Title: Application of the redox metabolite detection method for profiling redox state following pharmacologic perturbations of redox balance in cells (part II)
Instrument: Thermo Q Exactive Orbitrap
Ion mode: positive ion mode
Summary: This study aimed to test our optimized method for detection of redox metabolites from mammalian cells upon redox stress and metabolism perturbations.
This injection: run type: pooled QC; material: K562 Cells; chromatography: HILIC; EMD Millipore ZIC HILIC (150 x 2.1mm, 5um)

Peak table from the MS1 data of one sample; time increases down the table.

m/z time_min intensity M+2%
770.564 1.75 7.3e5 -
87.623 1.75 6.4e5 -
78.173 1.75 6.3e5 -
730.570 1.75 5.5e5 -
125.000 1.75 5.3e5 -
190.145 1.75 4.4e5 -
83.066 1.75 3.4e5 -
78.285 1.75 3.2e5 -
83.067 1.75 3.1e5 -
78.284 1.75 2.6e5 -
650.438 1.79 1.0e6 -
78.174 1.79 7.1e5 -
838.625 1.79 6.0e5 -
420.331 1.79 5.4e5 -
726.537 1.79 4.0e5 -
326.304 1.79 3.9e5 -
152.047 1.79 3.0e5 -
585.269 1.82 9.1e5 -
316.320 1.82 7.1e5 -
409.178 1.82 6.3e5 -
157.133 1.82 6.0e5 -
459.993 1.82 5.7e5 -
460.268 1.82 5.7e5 -
432.237 1.82 5.5e5 -
502.040 1.82 4.9e5 -
728.555 1.82 4.9e5 -
791.574 1.82 4.8e5 -
817.646 1.82 4.8e5 -
568.338 1.82 4.7e5 -
406.999 1.82 4.4e5 -
339.344 1.82 3.9e5 -
438.297 1.86 9.9e5 -
785.648 1.86 9.5e5 -
345.273 1.86 9.4e5 -
480.308 1.86 8.0e5 -
550.386 1.86 7.5e5 -
456.052 1.86 7.0e5 -
284.196 1.86 5.8e5 -
415.210 1.86 5.7e5 -
843.662 1.86 4.4e5 -
358.367 1.86 3.9e5 -
546.354 1.86 3.8e5 -
195.122 1.86 3.5e5 -
798.632 1.86 3.5e5 -
360.179 1.86 3.3e5 -
731.603 1.89 1.0e6 -
775.636 1.89 6.8e5 -
510.355 1.89 6.2e5 -
544.338 1.89 5.8e5 -
466.328 1.89 5.6e5 -
570.354 1.89 5.6e5 -
330.336 1.89 5.2e5 -
356.351 1.89 4.9e5 -
339.263 1.89 4.5e5 -
749.582 1.89 3.7e5 -
510.391 1.89 3.5e5 -
367.131 1.93 1.0e6 -
482.359 1.93 1.0e6 -
643.223 1.93 7.1e5 -
163.075 1.93 5.8e5 -
209.153 1.93 5.4e5 -
237.195 1.93 5.1e5 -
371.326 1.96 8.5e5 -
480.344 1.96 7.9e5 -
251.185 1.96 6.0e5 -
454.292 1.96 5.7e5 -
264.180 1.96 5.5e5 -
508.375 1.96 4.5e5 -
158.154 1.96 3.7e5 -
669.203 2.00 1.2e6 -
532.084 2.00 1.1e6 -
335.078 2.00 1.0e6 -
115.040 2.00 8.1e5 -
494.140 2.00 6.8e5 -
468.307 2.00 6.7e5 -
498.345 2.00 5.8e5 -
787.662 2.00 5.2e5 -
163.133 2.00 4.6e5 -
161.040 2.00 4.4e5 -
483.363 2.00 4.3e5 -
241.169 2.00 4.0e5 -
220.133 2.00 3.9e5 -
520.335 2.00 3.7e5 -
564.358 2.00 3.7e5 -
694.562 2.00 3.4e5 -
508.339 2.00 2.9e5 -
714.259 2.00 2.7e5 -
142.032 2.04 1.0e6 -
91.053 2.04 8.2e5 -
476.305 2.04 7.3e5 -
95.040 2.04 5.2e5 -
163.041 2.04 5.1e5 -
177.067 2.04 4.5e5 -
393.157 2.04 4.1e5 -
422.173 2.04 2.7e5 -
432.309 2.07 5.8e5 -
274.273 2.07 5.1e5 -
300.289 2.07 4.1e5 -
670.206 2.07 4.0e5 -
120.081 2.07 3.5e5 -
740.519 2.07 3.1e5 -
273.253 2.07 2.5e5 -
226.180 2.11 1.0e6 -
244.190 2.11 8.7e5 -
450.320 2.11 5.8e5 -
748.577 2.11 5.6e5 -
414.299 2.11 4.7e5 -
308.169 2.11 4.4e5 -
686.229 2.11 4.2e5 -
495.378 2.11 3.5e5 -
87.623 2.11 2.8e5 -
706.584 2.11 2.5e5 -
860.612 2.11 2.2e5 -
81.618 2.11 1.6e5 -
211.144 2.14 3.3e5 -
437.344 2.14 2.8e5 -
302.304 2.14 2.3e5 -
751.542 2.14 2.3e5 -
793.555 2.14 2.2e5 -
674.509 2.14 1.3e5 -
315.263 2.18 6.7e5 -
138.102 2.18 4.0e5 -
164.074 2.18 3.8e5 -
327.200 2.18 3.6e5 -
333.020 2.18 2.6e5 -
770.565 2.18 2.4e5 -
657.233 2.18 2.4e5 -
212.164 2.18 2.1e5 -
82.955 2.18 2.1e5 -
776.578 2.18 1.9e5 -
159.149 2.18 1.8e5 -
759.632 2.18 1.8e5 -
87.734 2.18 1.2e5 -
328.232 2.21 7.1e5 -
219.112 2.21 5.0e5 -
516.008 2.21 4.5e5 -
794.565 2.21 3.0e5 -
335.198 2.21 2.7e5 -
396.158 2.21 2.7e5 -
351.100 2.21 2.2e5 -
89.060 2.21 1.7e5 -
158.096 2.21 1.6e5 -
285.199 2.21 1.5e5 -
740.554 2.21 1.5e5 -
313.175 2.21 1.4e5 -
222.031 2.25 8.4e5 -
202.086 2.25 3.9e5 -
374.170 2.25 3.6e5 -
815.690 2.25 2.5e5 -
279.158 2.25 2.2e5 -
619.162 2.25 2.1e5 -
380.255 2.25 1.9e5 -
419.227 2.25 1.9e5 -
171.138 2.25 1.7e5 -
187.126 2.25 1.5e5 -
142.122 2.25 1.4e5 -
821.622 2.25 1.1e5 -
757.620 2.25 1.0e5 -
184.060 2.29 1.1e6 -
601.268 2.29 8.5e5 -
864.615 2.29 6.9e5 -
196.096 2.29 6.3e5 -
550.161 2.29 5.4e5 -
213.098 2.29 3.4e5 -
488.093 2.29 3.3e5 -
167.154 2.29 3.2e5 -
262.128 2.29 2.7e5 -
725.556 2.29 2.6e5 -
728.556 2.29 2.1e5 -
141.138 2.29 1.6e5 -
749.584 2.29 1.5e5 -
136.076 2.29 1.4e5 -
798.633 2.29 1.4e5 -
790.566 2.29 1.4e5 -
465.376 2.29 1.3e5 -
822.567 2.29 1.1e5 -
136.021 2.29 1.1e5 -
577.518 2.29 9.6e4 -
190.145 2.29 8.6e4 -
454.109 2.32 7.0e5 -
214.090 2.32 2.8e5 -
194.084 2.32 2.7e5 -
184.181 2.32 2.5e5 -
272.112 2.32 2.4e5 -
818.604 2.32 2.3e5 -
308.069 2.32 2.0e5 -
799.541 2.32 1.4e5 -
308.206 2.32 9.8e4 -
72.081 2.32 9.6e4 -
212.149 2.36 4.7e5 -
133.086 2.36 1.5e5 -
796.580 2.36 1.4e5 -
245.953 2.36 1.3e5 -
798.538 2.39 3.4e5 -
177.112 2.39 2.4e5 -
296.134 2.39 2.3e5 -
144.048 2.39 1.5e5 -
282.122 2.39 1.4e5 -
692.521 2.39 1.1e5 -
664.526 2.39 1.1e5 -
